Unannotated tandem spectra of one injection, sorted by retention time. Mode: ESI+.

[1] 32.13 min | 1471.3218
strong (>30%): 1436.2405 1453.1775 1454.3102 1455.0840
medium (5-30%): 642.2698 898.7780 1149.4375 1230.3536 1241.7750 1412.3375

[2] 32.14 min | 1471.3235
strong (>30%): 1453.3547
medium (5-30%): 647.5825 945.2593 1091.7811 1215.5906 1411.1177 1420.2260 1425.6646 1435.9216 1454.2769

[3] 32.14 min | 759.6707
strong (>30%): 665.6500 683.6386 701.6746
weak (<5%): 666.2967 684.3009 702.6285 741.4675 759.6708

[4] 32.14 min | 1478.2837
strong (>30%): 1478.2819
weak (<5%): 1475.6389 1475.9769 1476.1473 1476.3165 1476.4918 1476.6516

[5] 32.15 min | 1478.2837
strong (>30%): 1477.5516 1478.4059

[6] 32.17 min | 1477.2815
strong (>30%): 1476.5502 1477.4441

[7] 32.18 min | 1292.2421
strong (>30%): 737.8207 1274.3043
medium (5-30%): 553.6156 609.7025 645.6824 701.7150 719.7831 1200.2384 1218.2443 1256.3981

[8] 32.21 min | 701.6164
strong (>30%): 665.6850 683.6993
medium (5-30%): 683.0001
weak (<5%): 666.4862 684.4333

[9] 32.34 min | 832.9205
strong (>30%): 300.3255 832.9201
medium (5-30%): 272.2944 296.3307 328.3568 356.3882 814.9100
weak (<5%): 282.3150 301.3289 324.3621

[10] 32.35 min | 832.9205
strong (>30%): 300.2814 815.0806
medium (5-30%): 272.2542 282.2838 296.3175 328.3743 356.4210 816.1143

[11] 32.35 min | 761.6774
strong (>30%): 761.6783
medium (5-30%): 184.0730 385.3288 402.3561 495.3402 667.6017
weak (<5%): 464.2705 465.6644 692.3227 750.1195

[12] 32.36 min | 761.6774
strong (>30%): 667.7208 685.7412 702.7360 703.6945
medium (5-30%): 666.7280 684.7997 743.7252
weak (<5%): 701.9193 704.4706 742.9366

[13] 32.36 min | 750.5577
strong (>30%): 750.5516
medium (5-30%): 95.0850 109.1009 165.0906 184.0735 482.3686 483.3761 495.2624 551.3251 607.3920

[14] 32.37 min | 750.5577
strong (>30%): 663.6196 731.8978 732.8456
medium (5-30%): 482.6932 483.4222 682.4787 690.6303 692.6436 706.5262 741.1534

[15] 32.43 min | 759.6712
strong (>30%): 665.6775 683.7081 701.6671
weak (<5%): 702.3524 741.6019

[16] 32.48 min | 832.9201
strong (>30%): 832.9202
medium (5-30%): 272.2944 296.3307 300.3255 328.3568 356.3882 814.9090
weak (<5%): 282.3152 324.3621 352.3933

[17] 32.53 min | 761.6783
strong (>30%): 761.6794
medium (5-30%): 184.0730 385.3292 402.3560 495.3461 667.6019 692.3135
weak (<5%): 91.8989 401.3521 444.2957

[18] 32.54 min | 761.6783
strong (>30%): 667.7029 685.7176 702.7697 703.7207
medium (5-30%): 666.7387 684.7611 743.6435
weak (<5%): 495.3172 701.5850 704.4535

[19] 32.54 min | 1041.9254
strong (>30%): 384.3252 401.3520 665.5954
medium (5-30%): 95.0854 150.9751 474.2788 658.6885 702.8969 760.8864 1023.8862

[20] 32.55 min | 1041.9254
strong (>30%): 665.6946 965.9525 983.9803
medium (5-30%): 683.6763 947.9106 1023.9838
weak (<5%): 982.1936 984.7507 1005.7922 1025.0239

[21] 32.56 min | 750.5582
strong (>30%): 520.6874 663.5031 731.8152 732.7394
medium (5-30%): 464.4529 483.3631 681.4243 692.7000 706.6249 733.6393

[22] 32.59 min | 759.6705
strong (>30%): 665.6493 683.6400 701.6522
weak (<5%): 702.3821 741.6111

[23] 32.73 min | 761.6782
strong (>30%): 667.7349 685.7526 702.7788 703.7133
medium (5-30%): 666.7842 684.8997 743.6626
weak (<5%): 495.4264 701.8054 704.3538

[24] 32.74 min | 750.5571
strong (>30%): 493.5684 663.4916 731.9641 732.7312
medium (5-30%): 520.7291 549.6766 681.4475 690.6869 692.6194 733.6624

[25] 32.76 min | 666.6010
strong (>30%): 282.3093 384.3936 385.3903 386.4065 401.4066 402.4267 403.4182 648.7961 649.7487
medium (5-30%): 300.3148

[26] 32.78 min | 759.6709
strong (>30%): 665.6303 683.6505 701.6336
weak (<5%): 702.3765 741.5431

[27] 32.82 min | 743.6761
strong (>30%): 667.6290 685.6115
medium (5-30%): 674.3637 725.7101
weak (<5%): 675.3973 686.2302 687.0179 707.7209 724.8310 726.5767

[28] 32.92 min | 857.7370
strong (>30%): 165.0907 175.0751 179.1065 441.3723
medium (5-30%): 151.0750 177.0912 189.0911 325.1429 591.4366

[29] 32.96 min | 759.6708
strong (>30%): 665.6331 683.6227 701.6653
weak (<5%): 684.2354 741.4426

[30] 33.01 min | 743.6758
strong (>30%): 667.7104 685.7339
medium (5-30%): 674.4180 675.4141 685.0449 725.6605
weak (<5%): 473.3547 666.6851 724.8494 726.5591

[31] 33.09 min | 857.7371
strong (>30%): 441.4030 591.5482
medium (5-30%): 443.4269 590.7922 593.4966 839.8750
weak (<5%): 415.3536 429.4251 577.4862 579.4863

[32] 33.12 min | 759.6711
strong (>30%): 665.6320 683.6844 701.6507
weak (<5%): 702.8831 741.7378

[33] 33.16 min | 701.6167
strong (>30%): 665.6561 683.6886
medium (5-30%): 683.0131
weak (<5%): 666.3815 684.5315

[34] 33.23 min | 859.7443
strong (>30%): 165.0907 166.0941 179.1064 442.3755
medium (5-30%): 151.0751 175.0750 177.0908 180.1099 441.3725 443.3802

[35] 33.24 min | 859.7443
strong (>30%): 441.4340 442.3741 443.3778 592.4915 593.4735 841.7169
medium (5-30%): 444.4173 445.4008 591.5068 594.5013

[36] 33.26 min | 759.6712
strong (>30%): 665.6494 683.6564 701.6445
weak (<5%): 702.6373 741.4271

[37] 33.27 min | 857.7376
strong (>30%): 165.0906 179.1063 441.3719
medium (5-30%): 151.0750 175.0750 177.0907 189.0907 205.1220 443.3871 591.4400

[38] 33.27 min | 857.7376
strong (>30%): 441.3979 591.4722
medium (5-30%): 443.4268 593.5201
weak (<5%): 179.0825 189.0135 415.4030 417.3808 577.4857 839.8455

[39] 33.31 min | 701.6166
strong (>30%): 665.6944 683.7005
medium (5-30%): 683.0052
weak (<5%): 684.5237

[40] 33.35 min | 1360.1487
strong (>30%): 855.8516 857.7930 873.7752 1302.1255 1341.9880
medium (5-30%): 441.4116 591.5046 1300.5625 1341.2241 1342.6510

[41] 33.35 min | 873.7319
strong (>30%): 165.0907 175.0750
medium (5-30%): 151.0750 177.0907 179.1064 325.1424 441.3713 522.5961 578.6590 591.4411

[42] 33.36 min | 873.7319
strong (>30%): 591.4714 607.4406 855.7512 856.9615
medium (5-30%): 439.3739 441.3561 457.3459 578.7062 589.5488 805.5043

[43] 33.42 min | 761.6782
strong (>30%): 761.6784
medium (5-30%): 184.0730 385.3268 386.3318 402.3549 403.3577 495.3432 667.6016
weak (<5%): 384.3291 692.3165

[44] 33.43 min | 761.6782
strong (>30%): 667.7321 685.7106 702.7980 703.7059
medium (5-30%): 666.7185 684.8141 743.7009
weak (<5%): 701.6524 704.4205 742.9918

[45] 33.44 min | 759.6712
strong (>30%): 384.3263 401.3518
medium (5-30%): 184.0731 355.3039 665.5963
weak (<5%): 238.0522 402.6942 436.2602 517.5926 731.1938

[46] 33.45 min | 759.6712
strong (>30%): 665.6602 683.6763 701.6365
weak (<5%): 684.3349 702.4175

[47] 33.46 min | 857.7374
strong (>30%): 165.0908 179.1065 441.3723
medium (5-30%): 151.0752 175.0751 177.0907 189.0908 219.1377 443.3876 591.4402

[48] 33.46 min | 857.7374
strong (>30%): 441.4082 591.5208
medium (5-30%): 443.3934 593.4847 839.7661
weak (<5%): 179.1662 415.3494 429.3785 577.4518 590.6790

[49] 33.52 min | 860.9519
strong (>30%): 860.9496
medium (5-30%): 296.3306 300.3254 356.3882
weak (<5%): 282.3149 301.3289 328.3566 338.3778 352.3933 842.9398

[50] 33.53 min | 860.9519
strong (>30%): 300.2905 356.4074 843.1017
medium (5-30%): 282.3233 296.2969 328.3823 338.4005 352.4235 844.0870

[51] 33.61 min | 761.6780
strong (>30%): 667.7183 685.7357 702.8879 703.7539
medium (5-30%): 666.7606 684.8074 743.6270
weak (<5%): 692.5163 701.8171 704.7087

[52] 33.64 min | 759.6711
strong (>30%): 665.6856 683.7122 701.6790
weak (<5%): 683.0932 684.4064 702.6156 741.7999

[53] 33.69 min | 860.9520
strong (>30%): 860.9496
medium (5-30%): 296.3305 300.3254 356.3882 842.9396
weak (<5%): 282.3149 324.3622 328.3568 338.3776 352.3932

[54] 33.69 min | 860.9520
strong (>30%): 300.2914 356.4001 843.1005 844.1546
medium (5-30%): 282.3426 296.2908 301.3444 328.4051 338.3530 352.4130

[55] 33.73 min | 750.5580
strong (>30%): 95.0848 151.1741 184.0737 228.2686 296.8347 331.0136 551.3260 574.4796 607.3911 629.3845

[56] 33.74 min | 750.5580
strong (>30%): 663.5148 731.9117 732.7148
medium (5-30%): 681.3746 682.4087 690.6660 692.6188 714.4388 722.5429 733.5403

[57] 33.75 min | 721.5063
strong (>30%): 705.5649
medium (5-30%): 654.4462 704.8602
weak (<5%): 291.2031 335.2261 582.4342 663.6017 664.6143 666.4431 703.7896

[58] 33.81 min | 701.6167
strong (>30%): 665.7153 683.7322
medium (5-30%): 683.0237
weak (<5%): 666.5583

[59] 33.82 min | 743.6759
strong (>30%): 667.6904 685.6871
medium (5-30%): 674.3783 725.6967
weak (<5%): 473.4261 675.3840 683.7128 686.5623 725.0121 726.5334

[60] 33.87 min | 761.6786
strong (>30%): 184.0730 761.6815
medium (5-30%): 270.3140 384.3258 385.3273 386.3319 401.3515 402.3542 403.3577 667.6019

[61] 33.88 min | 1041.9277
strong (>30%): 384.3251 401.3517
medium (5-30%): 286.3266 355.2995 665.5931 682.8116 981.7313 1023.9282
weak (<5%): 202.1274 444.3138

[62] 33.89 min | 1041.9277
strong (>30%): 665.6942 965.9559 983.9517
medium (5-30%): 683.7311 947.9850 1023.9763
weak (<5%): 947.2184 964.6744 982.0156 1024.9468

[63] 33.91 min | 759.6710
strong (>30%): 665.6713 683.6960 701.6876
weak (<5%): 684.4391 702.4667 741.6090

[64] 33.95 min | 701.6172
strong (>30%): 665.6914 683.6843
medium (5-30%): 683.0260
weak (<5%): 684.4727

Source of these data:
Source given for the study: soil microbial community
Mass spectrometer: LTQ Orbitrap Velos Pro
Sample: time: 20 min after wet-up; material: arid grassland soil; treatment: rewetting with water to 19% gravimetric water; method: LC-MS/MS positive mode, reversed-phase lipidomics
Dataset: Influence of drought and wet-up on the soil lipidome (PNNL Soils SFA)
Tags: soil lipidomics, drought, wet-up
MassIVE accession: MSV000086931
